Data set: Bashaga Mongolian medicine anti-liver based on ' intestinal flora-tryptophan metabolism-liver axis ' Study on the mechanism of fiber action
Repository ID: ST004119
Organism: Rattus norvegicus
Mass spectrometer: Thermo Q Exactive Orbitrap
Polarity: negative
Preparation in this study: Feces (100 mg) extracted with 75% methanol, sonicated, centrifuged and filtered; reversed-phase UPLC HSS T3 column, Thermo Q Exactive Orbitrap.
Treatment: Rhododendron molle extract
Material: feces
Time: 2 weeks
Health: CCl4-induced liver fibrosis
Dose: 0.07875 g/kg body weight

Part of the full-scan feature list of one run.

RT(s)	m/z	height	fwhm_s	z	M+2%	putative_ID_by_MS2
177	165.0410	1.5e6	8	-	-
177	377.0914	6.0e5	10	-	-
177	270.0478	5.9e5	6	-	-
179	131.0339	1.7e6	11	-	-
179	307.0859	1.0e6	11	1	-
181	218.1030	4.7e6	8	1	-
186	198.0402	7.2e5	9	-	-
186	269.1509	6.0e5	15	-	-
188	206.0454	5.3e6	9	1	-
188	160.0395	1.8e6	9	1	-
188	217.1077	6.3e5	38	1	-
192	184.0609	1.6e6	9	1	-
194	278.0671	1.4e6	9	1	-
194	115.0389	1.0e6	9	-	-
196	346.1159	1.6e6	9	-	-
196	291.1274	1.1e6	11	-	-
196	289.1659	9.3e5	17	-	-
196	469.0811	9.0e5	11	1	-
196	260.1041	7.8e5	9	-	-
198	259.1188	7.0e5	19	1	-
198	245.1393	6.4e5	19	1	-
200	162.0551	1.9e7	8	1	-
200	160.0395	7.8e6	8	1	-
200	144.0445	1.3e6	8	-	-
200	305.9711	7.2e5	8	-	-
200	188.0346	6.5e5	11	-	-
200	296.6171	5.8e5	11	2	-
203	206.0454	5.9e6	9	1	-
205	259.1552	3.1e6	9	1	-
205	134.8936	1.8e6	26	-	-
205	379.1765	6.8e5	9	-	-
207	331.1192	2.2e6	9	1	-
207	514.3247	1.3e6	9	1	-
209	243.1236	2.6e7	11	1	-
209	229.1442	1.3e7	9	1	-
209	627.4084	3.1e6	6	1	-
209	195.0656	1.8e6	8	-	-
209	610.4184	1.3e6	6	-	-
209	287.1865	1.2e6	9	1	-
209	437.0912	9.9e5	9	-	-
209	265.1058	8.7e5	6	-	-
209	220.0611	7.1e5	9	-	-
209	467.1016	6.0e5	9	-	-
211	165.0184	4.2e6	11	-	-
211	121.0283	1.2e6	13	-	-
215	144.0444	5.0e6	8	1	-
215	740.4923	4.1e6	8	1	11
215	361.1295	3.7e6	10	1	-
215	836.5859	3.0e6	10	1	16
215	853.5760	2.7e6	10	1	15
215	723.5021	2.7e6	13	1	-
215	185.0270	2.0e6	11	-	-
215	487.2371	1.7e6	15	1	-
215	146.0601	1.5e6	8	1	-
215	424.1251	9.0e5	10	1	-
215	713.4733	8.2e5	8	-	-
215	190.0502	7.7e5	10	-	-
218	241.1079	1.2e7	8	1	-
218	209.0449	4.0e6	8	1	-
218	227.1284	3.9e6	8	1	-
218	243.1598	1.8e6	8	-	-
218	949.6696	1.7e6	8	1	-
218	363.2389	1.4e6	8	1	-
218	307.0857	9.4e5	8	-	-
218	966.6597	8.8e5	8	1	-
218	529.3384	8.4e5	23	1	-
218	369.1124	7.5e5	8	-	-
218	333.0983	5.8e5	11	-	-
218	826.5576	5.8e5	10	1	36
220	301.1656	7.8e7	11	1	2
220	593.3343	7.5e6	8	1	9
220	173.0810	2.8e6	8	-	-
220	445.1140	2.8e6	8	1	-
220	649.2879	2.4e6	11	1	-
220	383.1282	2.3e6	8	1	-
220	401.0907	2.0e6	6	-	-
220	285.1707	2.0e6	19	1	-
220	371.1280	1.9e6	6	-	-
220	447.1301	1.5e6	8	1	-
220	289.1656	1.2e6	11	1	-
220	381.1918	1.1e6	11	1	-
220	323.1476	9.3e5	8	-	-
220	405.1196	8.5e5	11	1	-
220	364.1614	7.8e5	8	1	-
220	257.1394	7.6e5	11	-	-
220	423.1694	6.9e5	17	1	-
220	283.1552	6.6e5	21	1	-
222	387.1086	1.0e7	11	1	-
222	403.1034	7.3e6	11	1	-
222	299.1499	1.7e6	11	1	31
222	275.1864	8.4e5	11	-	-
222	471.2423	8.2e5	11	-	-
222	405.1585	6.8e5	17	1	-
222	271.1552	6.6e5	28	1	-
224	385.1438	1.2e7	11	1	3
224	162.0550	4.5e6	9	-	-
224	361.2233	2.8e6	23	1	-
224	395.1712	1.3e6	9	-	-
224	225.1128	8.8e5	11	-	-
224	183.0654	8.4e5	11	-	-
224	347.1140	7.7e5	13	-	-
224	363.1813	6.7e5	11	-	-
224	287.1501	6.5e5	41	-	-
224	497.3123	6.1e5	28	1	-
226	315.1239	7.2e6	9	1	-
226	347.2438	1.8e6	13	1	-
226	359.2076	1.1e6	19	1	-
226	337.0388	1.0e6	6	-	-
226	351.1813	6.5e5	11	-	-
226	412.1038	6.3e5	9	-	-
228	329.1031	2.8e7	11	1	2
228	285.1133	2.5e7	9	1	-
228	343.2125	3.2e6	17	1	-
228	659.2133	1.9e6	9	-	-
228	241.1231	1.9e6	9	-	-
228	351.0849	1.3e6	11	1	-
228	392.0988	1.3e6	9	1	-
228	245.1392	1.3e6	13	-	-
228	391.1403	9.6e5	15	-	-
228	165.0548	8.8e5	9	-	-
228	429.0281	8.3e5	9	-	-
228	527.3227	7.9e5	26	1	-
228	321.1819	7.5e5	9	-	-
228	403.2338	7.2e5	21	1	-
228	265.0753	7.1e5	11	-	-
230	129.0545	7.5e6	15	1	-
230	273.1708	2.4e6	13	1	-
230	357.0981	2.0e6	9	-	-
230	121.0283	1.4e6	9	-	-
230	195.0656	1.3e6	9	-	-
230	171.0654	1.1e6	9	-	-
230	389.1640	9.5e5	26	1	-
230	491.2862	8.2e5	15	-	-
232	187.0968	9.3e6	11	1	-
232	345.2282	3.2e6	17	1	-
232	389.1244	1.8e6	24	1	-
232	271.1915	7.9e5	9	-	-
235	297.0768	2.5e6	6	-	-
235	317.1969	1.3e6	11	1	-
235	319.1663	1.1e6	6	-	-
235	513.3433	9.6e5	28	-	-
235	492.2964	8.0e5	11	-	-
235	125.0960	7.6e5	9	-	-
235	500.2979	7.6e5	15	1	-
235	360.0727	7.2e5	6	-	-
237	275.1865	8.9e5	11	-	-
237	389.2547	7.9e5	24	1	-
237	345.1345	6.9e5	9	-	-
237	512.2684	6.4e5	9	1	-
239	447.1298	6.8e5	11	-	-
239	391.2705	5.8e5	24	-	-
241	361.1658	4.3e6	9	1	-
241	583.1820	2.9e6	13	1	8
241	376.1037	2.4e6	9	1	-
241	313.1082	2.3e6	13	1	-
241	393.1954	2.0e6	13	1	-
241	355.1222	1.7e6	9	1	-
241	633.2929	1.0e6	13	1	-
241	301.1445	9.4e5	9	-	-
241	479.3015	7.9e5	37	1	-
241	393.2761	7.4e5	11	-	-
241	375.2651	5.9e5	9	1	-
243	421.2596	2.1e6	17	1	-
243	407.1729	1.2e6	15	-	-
243	467.2648	8.2e5	20	1	-
243	537.3434	7.3e5	15	1	-
243	485.2213	6.9e5	13	1	-
243	237.1127	6.7e5	9	-	-
243	443.3126	6.2e5	9	-	-
243	375.2753	5.9e5	19	1	-
246	387.2389	8.3e5	32	1	-
246	505.3178	5.9e5	22	1	-
248	363.1451	1.4e6	9	1	-
248	673.2909	8.4e5	9	1	-
248	359.2704	7.8e5	11	1	-
248	144.0444	5.7e5	9	-	-
250	201.1125	1.1e7	9	1	-
250	363.2178	2.3e6	11	1	-
250	365.2332	2.1e6	11	1	-
250	551.2683	1.8e6	11	1	-
250	567.2631	1.7e6	11	1	-
250	365.1968	1.5e6	9	1	-
250	487.3065	1.4e6	13	-	-
250	481.3172	1.4e6	32	1	-
250	281.1394	7.3e5	11	-	-
250	607.3137	6.4e5	11	1	-
252	503.3380	1.6e6	9	1	-
256	423.2752	9.6e6	9	1	4
256	469.2806	3.9e6	11	1	-
256	403.2700	1.3e6	11	1	-
256	403.2490	7.4e5	22	1	-
256	611.3445	6.0e5	15	1	-
258	345.2281	1.0e7	11	1	-
258	285.1132	9.1e6	11	1	-
258	511.3276	1.2e6	28	1	-
258	535.3277	8.0e5	26	1	-
258	367.2123	7.8e5	54	1	-
258	251.1286	7.2e5	11	-	-
258	514.2841	5.8e5	9	1	-
261	137.0233	8.7e5	9	-	-
263	409.1900	3.6e6	26	1	3
263	305.1870	1.8e6	9	1	-
263	391.1796	1.2e6	15	1	-
263	473.3269	9.6e5	9	1	-
265	407.2801	5.0e7	11	1	5
265	815.5670	2.4e6	13	1	17
265	443.2568	1.3e6	11	1	30
265	327.2176	7.4e5	13	1	-
267	331.2489	4.0e6	11	1	-
267	503.3378	2.5e6	9	1	-
267	215.1282	1.9e6	11	-	-
267	475.2677	1.7e6	19	1	-
267	367.2488	5.8e5	9	1	-
269	407.1744	2.0e6	11	1	-
269	172.8291	1.5e6	97	-	-
271	197.8514	1.6e6	86	1	41
271	195.8545	1.1e6	86	-	-
271	132.8667	6.5e5	80	-	-
271	493.3171	5.7e5	50	-	-
274	365.2331	2.1e6	11	1	-
274	329.2332	1.8e6	13	1	-
274	569.3149	1.2e6	11	1	-
274	485.2908	1.1e6	17	1	-
274	448.3067	7.8e5	13	-	-
274	357.0615	6.4e5	9	-	-
276	453.2858	1.6e7	11	1	5
276	393.1953	6.7e6	11	1	3
276	581.2787	3.8e6	11	1	-
276	301.2019	3.7e6	9	1	-
276	401.0877	2.4e6	9	1	-
276	517.3170	2.3e6	11	1	-
276	815.5670	2.0e6	9	1	-
276	553.2839	1.3e6	17	1	-
276	227.1284	7.9e5	11	-	-
276	177.0547	6.0e5	6	-	-
278	465.3220	5.8e6	17	1	4
278	323.1861	9.5e5	11	1	-
278	421.1868	9.3e5	9	-	-
278	327.1237	9.2e5	9	1	-
278	357.1344	8.2e5	9	1	-
278	375.1824	8.2e5	11	-	-
278	265.1441	7.8e5	9	-	-
278	390.1195	6.0e5	9	-	-
280	487.3065	9.9e6	13	1	-
280	297.1131	8.3e6	9	1	-
280	501.3222	6.1e6	11	1	-
280	360.1089	5.6e6	9	1	-
280	363.2177	4.3e6	9	1	-
280	451.2701	1.3e6	37	1	-
280	333.0900	9.9e5	9	-	-
282	405.2646	4.0e6	13	1	-
282	503.3016	2.8e6	11	1	-
282	565.2475	1.7e6	11	1	-
284	473.3273	2.7e6	15	1	-
284	500.2976	6.4e5	9	1	-
286	671.2754	2.3e6	11	1	-
286	287.2228	1.7e6	9	1	-
286	567.2993	1.5e6	13	1	-
286	291.1238	1.3e6	9	1	-
286	675.3064	8.2e5	13	1	-
289	229.1441	2.6e7	9	1	-
289	503.3380	7.5e6	9	1	5
289	225.1492	1.7e6	11	1	-
289	251.1263	1.2e6	11	-	-
289	473.2913	8.7e5	13	1	-
289	369.0913	5.9e5	9	-	-
291	331.2490	6.3e6	15	1	2
291	526.3208	1.7e6	11	1	-
293	489.3223	3.3e6	11	1	-
293	409.1724	7.0e5	11	1	-
293	299.1863	6.0e5	11	-	-
295	453.2858	5.4e6	11	1	4
295	375.1846	2.9e6	11	1	5
295	485.2908	1.9e6	11	1	-
295	323.1863	7.1e5	15	1	-
297	471.3115	9.1e6	9	1	-
297	327.2176	1.3e6	13	1	-
297	517.3171	1.1e6	9	1	-
299	407.2802	5.7e6	13	1	3
299	521.3483	1.2e6	11	1	-
299	387.2865	7.1e5	11	1	-
304	243.8990	6.3e5	26	-	-
306	343.0722	6.2e6	9	1	3
308	471.2752	1.1e6	9	1	-
308	385.2384	6.0e5	11	1	-
310	421.2595	3.2e6	11	1	-
310	579.2630	1.6e6	9	1	-
310	499.3066	1.2e6	11	1	-
310	267.1601	1.2e6	9	1	-
310	199.8043	7.8e5	48	-	-
312	197.8072	1.7e6	48	-	-
312	195.8101	1.3e6	48	-	-
312	377.2003	1.3e6	13	1	-
312	551.2682	7.1e5	17	1	-
315	484.3027	3.1e6	11	1	-
315	214.8794	1.5e6	48	-	-
315	387.2541	1.4e6	9	1	-
315	433.2594	9.7e5	11	1	-
315	467.3126	7.9e5	9	-	-
315	122.8929	7.2e5	61	-	-
317	473.3271	4.6e6	13	1	5
317	487.3068	2.2e6	11	1	-
317	221.0814	2.0e6	11	1	-
317	168.8861	7.1e5	41	-	-
317	475.3067	6.4e5	32	1	-
317	241.8986	5.8e5	43	-	-
319	141.8669	2.0e6	15	1	-
319	593.3343	1.1e6	9	1	-
321	487.3428	1.7e7	9	1	6
321	501.3222	8.5e6	11	1	-
321	515.3013	5.9e6	9	1	-
321	168.8353	1.7e6	97	-	-
321	207.1019	6.7e5	11	-	-
321	555.3306	6.5e5	11	1	-
323	329.2333	3.1e6	17	1	2
325	293.1760	1.9e6	9	1	-
328	146.9648	3.6e6	32	-	-
328	193.0862	1.4e6	11	1	-
328	132.8666	6.8e5	30	-	-
330	174.9552	1.6e6	191	-	-
330	451.2701	1.5e6	11	1	-
330	565.2837	6.9e5	23	1	-
330	449.2913	5.8e5	11	1	-
332	498.2820	1.1e6	13	1	-
332	485.2906	1.1e6	19	1	-
336	596.3231	1.6e6	21	1	9
338	437.2907	2.0e8	10	1	5	C25H41O6-
338	391.2853	1.5e8	10	1	4
338	783.5772	8.8e7	10	1	14
338	539.3047	7.5e6	10	1	-
338	537.2158	4.1e6	12	1	10
338	805.5592	2.2e6	10	1	16
338	521.2428	1.8e6	10	1	26
338	465.3221	1.8e6	19	1	-
338	449.3273	1.7e6	13	1	-
338	567.2994	1.6e6	10	1	-
338	867.5304	1.5e6	10	1	11
338	721.4292	1.2e6	17	1	-
338	475.2469	1.2e6	10	1	-
338	926.4834	1.2e6	8	1	13
338	409.2961	9.8e5	6	1	-
338	463.3066	9.5e5	26	-	-
338	477.3218	9.1e5	19	-	-
338	493.3535	8.8e5	8	1	-
338	553.3204	8.0e5	19	1	-
338	325.2020	7.1e5	8	-	-
338	527.2606	6.6e5	10	-	-
338	447.3116	6.6e5	19	1	-
338	126.9038	5.8e5	21	-	-
340	359.1898	3.9e7	8	1	4
340	459.2729	8.8e6	10	1	3
340	883.5017	3.4e6	10	1	24
340	499.3066	2.6e6	10	1	-
340	377.2003	1.5e6	21	-	-
340	437.2657	1.1e6	8	-	-
340	165.0184	9.6e5	12	-	-
340	391.2642	8.9e5	8	-	-
340	371.9495	8.8e5	8	-	-
340	551.3037	8.0e5	10	1	-
340	498.3185	5.8e5	8	-	-
340	325.1844	5.7e5	10	1	-
342	407.2801	5.0e6	10	-	-
342	315.2541	3.8e6	10	1	-
342	257.1757	3.3e6	8	1	-
342	393.1952	1.5e6	8	-	-
342	497.3490	1.0e6	12	1	-
342	381.1716	1.0e6	15	1	-
342	799.5716	8.1e5	8	1	-
342	317.1756	7.1e5	8	-	-
344	593.3345	1.3e6	15	1	-
344	448.3062	8.8e5	8	1	-
344	327.2176	5.9e5	15	-	-
346	471.3114	9.1e6	15	1	-
346	537.2890	8.1e6	13	1	-
346	146.9648	4.0e6	21	-	-
346	486.3183	1.9e6	8	1	-
349	595.3498	4.8e7	8	1	8
349	658.3453	4.2e6	8	1	10
349	617.3314	2.7e6	8	1	9
349	781.5615	2.2e6	11	1	-
349	631.3265	1.1e6	8	1	-
349	497.2939	8.7e5	19	1	-
349	593.1303	7.4e5	8	1	-
349	680.3278	5.7e5	11	-	-
351	143.8640	1.5e6	13	-	-
351	504.3693	1.4e6	9	1	8
353	538.3536	1.1e6	9	1	7
353	287.2227	5.7e5	9	1	-
355	407.2802	2.9e6	11	1	-
357	499.3064	1.7e7	8	1	6
357	309.1706	6.9e5	11	1	-
357	567.2943	6.9e5	11	-	-
357	889.5821	6.5e5	6	-	-
359	435.2749	5.6e7	8	1	-	C25H39O6-
359	389.2696	2.9e7	8	1	-
359	293.1757	4.1e6	8	1	-
359	779.5460	3.6e6	8	1	-
359	457.2571	2.7e6	8	1	-
359	425.2464	1.4e6	8	1	35
359	452.2652	1.3e6	8	1	-
